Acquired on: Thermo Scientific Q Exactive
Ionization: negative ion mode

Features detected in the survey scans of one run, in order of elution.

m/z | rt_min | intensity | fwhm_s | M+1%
185.045 | 4.30 | 4.7e4 | 11 | -
189.030 | 4.30 | 4.5e4 | 13 | -
113.061 | 4.30 | 4.5e4 | 14 | -
159.102 | 4.30 | 4.4e4 | 10 | -
206.046 | 4.30 | 4.2e4 | 7 | -
200.056 | 4.30 | 4.2e4 | 13 | -
127.040 | 4.30 | 4.1e4 | 22 | -
156.030 | 4.32 | 4.2e5 | 9 | -
267.090 | 4.32 | 4.2e5 | 7 | -
279.098 | 4.32 | 3.9e5 | 6 | -
171.102 | 4.32 | 3.7e5 | 7 | -
85.029 | 4.32 | 3.4e5 | 7 | -
184.061 | 4.32 | 3.2e5 | 6 | -
183.066 | 4.32 | 2.9e5 | 28 | -
98.025 | 4.32 | 2.6e5 | 81 | -
154.051 | 4.32 | 2.6e5 | 7 | -
218.093 | 4.32 | 2.0e5 | 20 | -
195.088 | 4.32 | 1.9e5 | 4 | -
313.094 | 4.32 | 1.7e5 | 6 | -
140.035 | 4.32 | 1.6e5 | 6 | -
765.527 | 4.32 | 1.5e5 | 7 | -
170.046 | 4.32 | 1.4e5 | 7 | -
150.056 | 4.32 | 1.4e5 | 9 | -
196.061 | 4.32 | 1.3e5 | 4 | -
124.040 | 4.32 | 1.3e5 | 7 | -
134.894 | 4.32 | 1.2e5 | 14 | -
94.030 | 4.32 | 8.2e4 | 83 | -
127.076 | 4.32 | 7.9e4 | 9 | -
225.007 | 4.32 | 7.7e4 | 6 | -
122.025 | 4.32 | 7.0e4 | 22 | -
125.035 | 4.32 | 6.9e4 | 10 | -
187.097 | 4.32 | 6.9e4 | 7 | -
126.019 | 4.32 | 6.2e4 | 10 | -
137.024 | 4.32 | 5.6e4 | 97 | -
99.045 | 4.32 | 5.5e4 | 7 | -
169.087 | 4.32 | 5.4e4 | 83 | -
135.031 | 4.32 | 5.4e4 | 51 | -
139.076 | 4.32 | 5.1e4 | 25 | -
217.012 | 4.32 | 5.1e4 | 14 | -
113.035 | 4.32 | 4.7e4 | 36 | -
87.045 | 4.35 | 4.3e5 | 105 | -
184.051 | 4.35 | 2.7e5 | 12 | -
165.078 | 4.35 | 1.8e5 | 7 | -
215.015 | 4.35 | 1.6e5 | 14 | -
263.115 | 4.35 | 1.2e5 | 7 | -
261.034 | 4.35 | 8.7e4 | 9 | -
137.083 | 4.35 | 7.5e4 | 4 | -
324.135 | 4.35 | 6.9e4 | 7 | -
148.906 | 4.35 | 5.7e4 | 14 | -
160.067 | 4.35 | 4.5e4 | 13 | -
128.035 | 4.35 | 4.2e4 | 85 | -
116.934 | 4.37 | 4.5e5 | 97 | -
146.908 | 4.37 | 1.2e5 | 16 | -
297.134 | 4.37 | 4.9e4 | 7 | -
892.606 | 4.40 | 1.3e5 | 9 | 53
895.588 | 4.40 | 6.7e4 | 7 | -
182.082 | 4.40 | 6.5e4 | 7 | -
188.905 | 4.40 | 5.4e4 | 56 | -
134.866 | 4.40 | 4.8e4 | 19 | -
224.803 | 4.40 | 4.5e4 | 13 | -
306.103 | 4.42 | 4.1e4 | 12 | -
864.575 | 4.45 | 1.8e5 | 9 | 57
866.554 | 4.45 | 1.6e5 | 9 | 53
193.108 | 4.45 | 4.3e4 | 13 | -
279.092 | 4.47 | 4.7e4 | 12 | -
842.555 | 4.49 | 4.0e5 | 9 | 41
212.068 | 4.49 | 7.4e4 | 81 | -
147.946 | 4.49 | 6.5e4 | 14 | -
846.586 | 4.52 | 1.5e5 | 10 | 43
251.097 | 4.52 | 1.1e5 | 7 | -
168.056 | 4.52 | 7.9e4 | 22 | -
281.108 | 4.52 | 5.1e4 | 9 | -
197.093 | 4.52 | 4.5e4 | 50 | -
187.051 | 4.54 | 2.0e5 | 16 | 12
844.607 | 4.54 | 1.9e5 | 10 | 56
172.061 | 4.54 | 7.0e4 | 9 | -
405.907 | 4.57 | 1.9e5 | 7 | 28
406.431 | 4.57 | 1.7e5 | 7 | -
488.170 | 4.57 | 1.2e5 | 9 | 28
96.009 | 4.57 | 9.8e4 | 109 | -
200.056 | 4.57 | 6.6e4 | 11 | -
378.130 | 4.57 | 6.6e4 | 7 | -
295.087 | 4.57 | 6.1e4 | 10 | -
263.052 | 4.57 | 5.2e4 | 14 | -
502.155 | 4.57 | 4.7e4 | 7 | -
378.136 | 4.57 | 4.2e4 | 9 | -
181.062 | 4.59 | 4.5e5 | 9 | 8
816.575 | 4.59 | 3.2e5 | 9 | 48
818.554 | 4.59 | 2.6e5 | 9 | 49
366.161 | 4.59 | 2.0e5 | 9 | 21
120.016 | 4.59 | 1.3e5 | 70 | -
96.985 | 4.59 | 5.8e4 | 71 | -
464.125 | 4.59 | 5.4e4 | 9 | -
132.929 | 4.59 | 5.4e4 | 13 | -
77.969 | 4.59 | 4.8e4 | 70 | -
835.323 | 4.59 | 4.8e4 | 6 | 44
95.980 | 4.61 | 3.6e5 | 71 | -
96.977 | 4.61 | 2.3e5 | 74 | -
406.426 | 4.61 | 1.2e5 | 11 | -
78.986 | 4.61 | 1.1e5 | 9 | -
